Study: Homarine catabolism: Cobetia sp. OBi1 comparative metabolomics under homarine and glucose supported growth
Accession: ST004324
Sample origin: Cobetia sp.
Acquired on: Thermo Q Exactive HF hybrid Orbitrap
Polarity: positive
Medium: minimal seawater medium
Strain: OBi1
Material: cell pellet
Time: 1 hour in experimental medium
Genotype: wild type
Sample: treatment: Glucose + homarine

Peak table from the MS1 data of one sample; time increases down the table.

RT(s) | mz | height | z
446 | 155.118 | 1.2e4 | -
447 | 125.107 | 7.0e4 | -
447 | 62.073 | 6.4e4 | -
447 | 63.081 | 1.6e4 | -
447 | 109.102 | 1.4e4 | -
448 | 138.066 | 2.2e4 | -
448 | 147.081 | 1.3e4 | -
448 | 115.076 | 1.1e4 | -
448 | 681.484 | 1.0e4 | -
448 | 279.020 | 8.7e3 | -
449 | 124.460 | 3.4e4 | -
449 | 146.082 | 2.7e4 | -
449 | 146.060 | 2.3e4 | -
450 | 60.058 | 4.0e4 | -
450 | 189.074 | 3.2e4 | -
450 | 124.202 | 2.0e4 | -
450 | 193.134 | 1.5e4 | -
450 | 95.063 | 1.2e4 | -
450 | 215.139 | 1.0e4 | -
450 | 133.106 | 9.7e3 | -
450 | 174.185 | 8.7e3 | -
451 | 208.116 | 8.1e4 | 1
451 | 191.090 | 6.5e4 | -
451 | 135.077 | 3.9e4 | -
451 | 159.092 | 2.8e4 | -
451 | 93.045 | 2.5e4 | -
451 | 125.104 | 1.9e4 | -
451 | 126.053 | 1.6e4 | -
451 | 262.238 | 1.2e4 | -
451 | 88.088 | 9.2e3 | -
452 | 141.114 | 3.3e4 | -
452 | 139.988 | 2.3e4 | -
452 | 269.108 | 2.1e4 | -
452 | 460.270 | 1.3e4 | -
452 | 202.217 | 1.2e4 | -
452 | 258.280 | 9.5e3 | -
452 | 438.380 | 8.5e3 | -
453 | 166.087 | 1.2e4 | -
453 | 339.177 | 9.8e3 | -
454 | 506.794 | 1.3e4 | -
454 | 155.118 | 1.0e4 | -
454 | 208.170 | 1.0e4 | -
454 | 147.066 | 9.7e3 | -
454 | 224.100 | 9.0e3 | -
454 | 153.054 | 8.5e3 | -
454 | 100.051 | 8.3e3 | -
455 | 123.081 | 1.7e4 | -
455 | 71.050 | 1.4e4 | -
455 | 132.081 | 1.1e4 | -
455 | 180.102 | 8.8e3 | -
457 | 187.037 | 1.4e4 | -
457 | 168.123 | 1.0e4 | -
457 | 232.095 | 8.3e3 | -
458 | 520.356 | 1.5e4 | -
458 | 227.261 | 8.3e3 | -
460 | 116.985 | 1.4e4 | -
460 | 110.035 | 1.3e4 | -
460 | 372.152 | 1.1e4 | -
460 | 241.060 | 1.1e4 | -
460 | 371.327 | 9.9e3 | -
460 | 272.259 | 8.1e3 | -
461 | 290.086 | 2.8e4 | -
461 | 310.890 | 1.7e4 | -
461 | 129.139 | 1.6e4 | -
461 | 262.238 | 1.2e4 | -
461 | 181.997 | 9.7e3 | -
461 | 141.984 | 9.5e3 | -
461 | 251.223 | 9.1e3 | -
461 | 198.113 | 8.6e3 | -
461 | 473.265 | 8.5e3 | -
461 | 307.044 | 8.2e3 | -
461 | 135.030 | 7.9e3 | -
462 | 199.038 | 4.3e4 | -
462 | 291.070 | 4.3e4 | -
462 | 605.745 | 1.6e4 | -
462 | 607.743 | 1.3e4 | -
462 | 113.000 | 1.2e4 | -
462 | 327.142 | 9.2e3 | -
462 | 144.102 | 9.1e3 | -
462 | 171.186 | 7.9e3 | -
463 | 314.146 | 4.4e4 | -
463 | 141.034 | 2.4e4 | -
463 | 312.888 | 1.4e4 | -
463 | 114.987 | 1.2e4 | -
464 | 242.223 | 2.8e4 | -
464 | 363.917 | 8.3e3 | -
465 | 603.747 | 1.4e4 | -
465 | 244.118 | 1.4e4 | -
465 | 172.096 | 9.1e3 | -
465 | 106.066 | 8.9e3 | -
465 | 122.548 | 8.0e3 | -
466 | 93.138 | 6.6e4 | -
466 | 194.068 | 2.3e4 | -
466 | 137.130 | 2.0e4 | -
466 | 270.092 | 1.9e4 | -
466 | 154.123 | 8.9e3 | -
467 | 234.186 | 8.0e3 | -
469 | 138.137 | 7.0e4 | -
469 | 197.040 | 4.4e4 | -
469 | 92.132 | 1.8e4 | -
